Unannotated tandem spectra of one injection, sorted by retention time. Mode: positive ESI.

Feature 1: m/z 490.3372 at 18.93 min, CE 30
52.396 13
68.802 12
78.189 12
88.112 100
385.030 12
387.110 14

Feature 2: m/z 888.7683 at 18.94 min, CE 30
95.086 79
105.070 50
109.101 59
117.070 53
121.101 67
131.086 98
135.117 63
145.102 52
173.132 62
184.073 58
284.232 49
287.237 79
549.488 100
568.444 65

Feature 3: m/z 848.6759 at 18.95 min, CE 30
95.085 80
109.101 46
152.059 38
161.133 61
184.074 100
201.165 56
335.259 42
366.134 42
547.355 38
589.521 82

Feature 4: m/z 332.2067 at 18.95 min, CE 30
88.112 100
101.138 55
185.316 51

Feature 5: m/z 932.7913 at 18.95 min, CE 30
106.225 100
113.618 97
154.686 83
354.920 93
570.378 98

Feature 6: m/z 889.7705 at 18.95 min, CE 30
95.085 100
135.118 80
549.479 87
621.435 85
625.431 73

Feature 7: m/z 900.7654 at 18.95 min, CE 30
120.064 68
230.038 65
459.741 66
475.037 90
563.497 100
684.400 99

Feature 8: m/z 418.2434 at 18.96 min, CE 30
50.825 24
53.456 30
69.206 23
88.112 100
90.628 27
115.485 22
134.903 23

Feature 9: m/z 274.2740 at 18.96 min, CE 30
74.098 16
74.160 16
88.425 19
92.712 17
100.669 21
103.666 17
131.777 18
144.458 17
239.128 18
274.274 100

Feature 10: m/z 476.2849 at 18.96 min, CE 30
77.420 25
88.112 100
102.127 34
218.124 28

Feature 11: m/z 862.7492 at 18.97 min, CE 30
95.086 67
109.101 52
121.101 52
184.074 100
301.800 53
488.265 49
575.491 57

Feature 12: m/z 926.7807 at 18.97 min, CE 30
146.849 69
151.003 86
591.286 100
873.987 80

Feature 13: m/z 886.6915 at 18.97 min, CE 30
95.085 55
109.101 42
119.085 58
121.101 100
131.086 51
135.117 57
149.133 43
184.073 39
287.238 41
549.489 91
568.436 48
575.505 47
585.485 47
708.683 61

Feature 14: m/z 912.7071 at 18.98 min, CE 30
105.070 34
107.085 56
109.101 38
119.086 62
121.101 100
131.086 75
145.101 81
161.133 80
184.073 47
337.228 46
599.505 84

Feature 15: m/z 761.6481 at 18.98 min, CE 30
109.101 80
121.102 100
184.073 92
311.916 67
398.382 66
437.356 95
465.398 77
499.003 71

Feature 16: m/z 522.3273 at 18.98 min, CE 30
64.720 27
88.112 100
95.168 26
97.064 28
110.767 27
125.848 28

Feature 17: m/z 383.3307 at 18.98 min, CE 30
88.112 25
107.074 17
144.917 18
383.330 100

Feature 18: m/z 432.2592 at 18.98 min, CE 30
88.112 100
103.911 15
136.950 15
382.342 17

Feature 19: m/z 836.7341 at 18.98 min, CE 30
95.086 72
111.082 71
149.132 71
184.073 100
212.044 70
506.663 92
517.420 70

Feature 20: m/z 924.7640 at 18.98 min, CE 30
119.086 72
133.101 69
184.073 100
363.104 60
521.803 69
571.769 72

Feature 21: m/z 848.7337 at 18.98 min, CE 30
91.055 54
95.085 65
117.070 69
121.101 100
135.117 75
184.073 46
201.165 79
335.259 53
366.914 47
506.776 48
529.428 52
566.824 47
589.501 59
619.475 62

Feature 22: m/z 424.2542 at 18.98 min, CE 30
88.112 93
133.086 100
239.148 63
248.296 59

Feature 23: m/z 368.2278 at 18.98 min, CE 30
54.223 99
65.162 92
73.980 75
75.344 95
100.936 100
102.772 89
218.889 88

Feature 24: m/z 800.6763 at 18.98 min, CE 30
121.101 22
134.154 23
184.074 100
264.169 22
267.759 25
325.882 22
539.479 22

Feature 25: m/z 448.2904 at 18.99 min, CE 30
59.060 11
88.112 100
102.128 18
381.004 10

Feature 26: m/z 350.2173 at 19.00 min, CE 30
53.993 95
157.801 85
218.082 73
254.043 85
325.902 100

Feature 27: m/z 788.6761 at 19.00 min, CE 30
95.086 44
97.993 36
184.073 100
542.986 41

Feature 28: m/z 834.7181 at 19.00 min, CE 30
133.086 90
184.073 88
351.207 90
476.690 86
804.310 100

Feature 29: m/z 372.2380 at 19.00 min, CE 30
88.112 100
107.402 27

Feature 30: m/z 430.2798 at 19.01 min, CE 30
55.608 16
77.892 15
79.845 16
88.112 100
102.128 17

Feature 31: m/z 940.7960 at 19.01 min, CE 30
108.981 100
138.014 95
287.236 87
342.192 91

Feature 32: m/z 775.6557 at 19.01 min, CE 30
82.413 31
82.503 35
173.250 33
178.026 29
184.074 100
199.747 37
715.951 35

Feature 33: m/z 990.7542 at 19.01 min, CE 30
184.074 20
282.280 100
332.297 12
430.270 28
990.750 17

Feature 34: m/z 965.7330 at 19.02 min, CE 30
105.069 52
106.073 53
107.086 39
109.101 48
117.070 80
119.086 92
121.102 47
131.086 100
132.089 59
133.101 44
135.118 38
145.102 45
201.165 54
202.167 45

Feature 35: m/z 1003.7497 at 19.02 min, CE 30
149.396 100
176.652 88
415.063 84
510.764 99

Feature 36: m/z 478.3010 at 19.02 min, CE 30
88.112 100

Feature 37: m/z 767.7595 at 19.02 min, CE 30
88.112 100
214.898 20
348.310 21
358.267 16
451.360 18

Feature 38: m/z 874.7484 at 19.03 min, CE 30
95.085 30
97.978 22
184.074 73
279.232 27
561.489 100
615.502 26

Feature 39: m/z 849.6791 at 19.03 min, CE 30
93.070 71
95.085 97
109.101 100
110.131 75
121.101 71
135.117 81
184.073 93
206.974 68
227.929 69
291.723 72
335.254 93
369.328 71
441.099 72
484.134 69

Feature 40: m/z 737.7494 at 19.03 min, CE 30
88.112 100
121.101 14
188.934 15
354.680 15

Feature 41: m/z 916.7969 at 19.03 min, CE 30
97.103 72
100.957 67
109.101 80
125.096 100
231.037 73

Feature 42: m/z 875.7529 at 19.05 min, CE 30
95.085 52
109.101 55
113.983 35
184.074 100
226.154 38
233.937 36
573.491 39

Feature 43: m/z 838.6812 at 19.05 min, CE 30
151.014 74
184.073 100
228.284 68
262.892 81
332.088 78
502.273 76

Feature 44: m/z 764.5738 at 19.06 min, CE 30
89.443 5
101.141 4
102.127 100
118.493 5
183.055 4

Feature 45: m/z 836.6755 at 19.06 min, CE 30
93.070 40
95.086 41
96.054 42
109.101 56
115.082 35
121.101 39
184.074 48
517.426 49
533.458 100
575.500 52

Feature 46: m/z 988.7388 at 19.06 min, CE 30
203.604 87
233.435 87
454.285 100

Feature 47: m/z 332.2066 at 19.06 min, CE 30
59.208 32
80.190 33
87.547 38
88.112 100
138.082 34
144.936 35
243.583 36

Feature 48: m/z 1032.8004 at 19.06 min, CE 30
310.309 40
453.841 8
625.518 100
746.905 7

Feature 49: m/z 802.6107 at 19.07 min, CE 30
118.973 2
119.866 2
144.890 2
153.905 2
184.073 5
184.954 2
480.358 2
605.252 2
802.610 100

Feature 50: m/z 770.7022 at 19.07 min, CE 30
88.112 100
113.060 63
173.081 28
184.073 38

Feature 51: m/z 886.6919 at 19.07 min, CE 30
93.070 62
97.065 40
105.070 69
109.101 71
119.085 54
121.101 58
131.085 46
135.117 52
159.117 62
173.133 43
184.074 100
201.163 54
283.226 44
739.915 39

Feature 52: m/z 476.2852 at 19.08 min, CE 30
58.360 20
59.820 21
61.119 20
62.561 17
75.856 23
81.408 25
88.112 100
102.128 31
116.354 18

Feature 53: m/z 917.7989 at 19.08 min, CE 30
97.101 50
121.101 64
135.116 100
147.118 55
161.132 49
261.220 64
277.215 51
487.283 43
538.039 46
589.522 90
599.504 56
695.517 39

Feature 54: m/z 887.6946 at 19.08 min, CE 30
93.992 41
105.070 46
107.086 66
119.085 43
121.101 78
135.117 44
184.073 100

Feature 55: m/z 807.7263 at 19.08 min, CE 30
102.128 100
184.074 52
260.217 20

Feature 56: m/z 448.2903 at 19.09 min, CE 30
88.112 100
127.016 8
210.057 7
220.196 7

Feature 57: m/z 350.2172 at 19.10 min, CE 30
73.588 69
85.449 87
87.695 73
92.104 80
95.580 86
99.043 100
219.415 77
335.518 73
345.774 71

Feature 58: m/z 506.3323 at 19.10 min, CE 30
88.112 100
157.908 12
179.106 12
200.039 12

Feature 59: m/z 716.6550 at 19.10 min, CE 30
77.019 32
88.112 52
89.060 100
132.064 33
133.086 68
135.146 29
321.949 34
503.305 37

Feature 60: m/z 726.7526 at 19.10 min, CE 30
88.112 100
122.999 16
135.008 17
145.880 16
162.872 15
423.348 19
445.327 26

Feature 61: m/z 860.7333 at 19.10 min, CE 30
97.102 14
181.422 14
184.073 100

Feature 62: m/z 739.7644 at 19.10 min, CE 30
102.128 100
175.809 26
304.261 24
311.842 33
356.058 28
435.305 26
703.827 25

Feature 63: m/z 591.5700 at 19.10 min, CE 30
71.085 100
85.101 75
88.112 39
256.882 37

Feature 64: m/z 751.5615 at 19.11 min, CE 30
88.112 100
89.116 5
171.151 4
582.269 5
675.162 6

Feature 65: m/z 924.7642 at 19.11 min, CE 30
105.103 53
115.955 66
182.227 66
184.072 100
778.921 64
836.644 89

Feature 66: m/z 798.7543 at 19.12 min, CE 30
91.055 40
93.070 32
95.085 34
97.102 33
117.071 34
119.085 39
121.101 51
133.101 27
184.074 100
241.195 29
479.416 39
505.426 69
541.426 41
792.535 27

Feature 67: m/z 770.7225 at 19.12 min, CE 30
83.049 43
88.112 58
113.060 100
184.074 63
202.239 35
626.969 32

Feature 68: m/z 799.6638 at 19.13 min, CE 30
137.108 35
161.134 36
184.073 100
370.204 40
425.361 38
480.411 41

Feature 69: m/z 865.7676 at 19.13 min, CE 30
95.085 38
97.101 36
549.487 46
550.486 64
561.486 58
562.491 90
587.506 55
588.508 100

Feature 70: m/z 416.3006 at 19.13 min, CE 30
88.106 17
88.111 100
102.127 31
120.089 17

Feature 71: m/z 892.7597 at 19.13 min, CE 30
107.034 90
115.989 100
173.183 94
423.903 90
465.981 99

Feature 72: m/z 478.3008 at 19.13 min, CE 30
88.112 100

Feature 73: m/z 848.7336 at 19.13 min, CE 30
93.070 78
95.085 100
107.086 66
109.101 58
184.074 95
247.244 51
276.846 50
309.288 57
535.472 65
563.471 97

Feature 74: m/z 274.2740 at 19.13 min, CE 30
50.551 12
51.530 13
59.076 11
77.176 14
81.469 12
104.989 16
274.274 100

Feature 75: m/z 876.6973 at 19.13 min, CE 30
93.070 56
95.085 69
121.102 50
129.881 33
131.085 43
184.073 100
261.222 40
354.807 36
428.958 35
556.437 53
563.504 41
575.495 39
601.513 57
798.731 34

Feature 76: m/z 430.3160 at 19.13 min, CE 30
51.026 23
88.112 100
102.127 56
142.954 23

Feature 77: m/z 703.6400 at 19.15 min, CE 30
79.068 1
89.060 1
127.869 1
133.086 1
192.123 1
703.640 100

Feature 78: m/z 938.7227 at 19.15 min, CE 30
105.070 100
107.085 86
119.085 84
121.101 50
131.086 68
133.101 67
145.101 88
159.117 85
161.133 63
184.073 63
201.164 68
267.210 47
361.279 55
619.470 88

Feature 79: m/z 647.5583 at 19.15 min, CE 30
71.952 8
147.118 8
250.254 21
251.257 18
252.260 12
347.178 15
441.295 14
637.385 9
647.564 100

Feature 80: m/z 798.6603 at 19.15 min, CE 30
95.085 85
107.086 56
117.922 41
121.102 74
184.074 100
201.162 43
363.969 45

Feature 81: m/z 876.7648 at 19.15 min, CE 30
95.086 52
109.101 77
131.085 50
173.926 37
184.074 100
561.492 61
573.489 45

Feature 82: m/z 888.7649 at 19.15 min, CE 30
93.070 43
95.085 73
184.074 100
200.916 34
261.222 40
270.188 33
290.251 41
575.513 74
585.483 45

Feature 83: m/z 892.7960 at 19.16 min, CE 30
184.073 100
334.029 71
407.238 60
495.772 58

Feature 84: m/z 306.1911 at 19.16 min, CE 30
50.233 88
51.297 100
60.833 85
62.650 84
94.630 82
149.453 80
198.236 87

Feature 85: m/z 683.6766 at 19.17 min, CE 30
95.085 12
250.252 32
251.257 32
268.264 29
269.268 22
286.274 24
287.279 22
296.301 8
304.287 11
396.418 9
397.424 11
647.650 19
664.658 12
665.662 100

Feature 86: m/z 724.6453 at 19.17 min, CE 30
250.254 100
382.105 63
476.711 64
611.502 64

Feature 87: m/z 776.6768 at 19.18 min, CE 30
95.798 92
134.437 79
184.074 100

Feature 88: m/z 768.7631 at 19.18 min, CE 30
88.112 100
113.060 30
173.081 28
184.073 22

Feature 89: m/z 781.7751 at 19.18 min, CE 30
88.112 45
102.128 100
118.123 52
182.080 30

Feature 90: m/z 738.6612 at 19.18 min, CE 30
88.112 100
122.159 11
339.292 12
419.786 12

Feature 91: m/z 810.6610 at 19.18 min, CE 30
88.112 38
95.086 43
97.065 33
121.102 44
131.087 38
135.116 34
159.117 41
184.074 100
201.164 40
297.242 43
325.273 42
491.411 53
525.398 48
609.488 52

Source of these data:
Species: Caenorhabditis elegans
MS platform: Thermo Orbitrap ID-X Tribrid
This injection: medium: NGM plates with OP50, 51 mM NaCl; method: positive mode lipidomics, C18; time: day 1 adult; material: whole worms (day 1 adults); genotype: wild type; sample source: C.Elegans tissue
Title: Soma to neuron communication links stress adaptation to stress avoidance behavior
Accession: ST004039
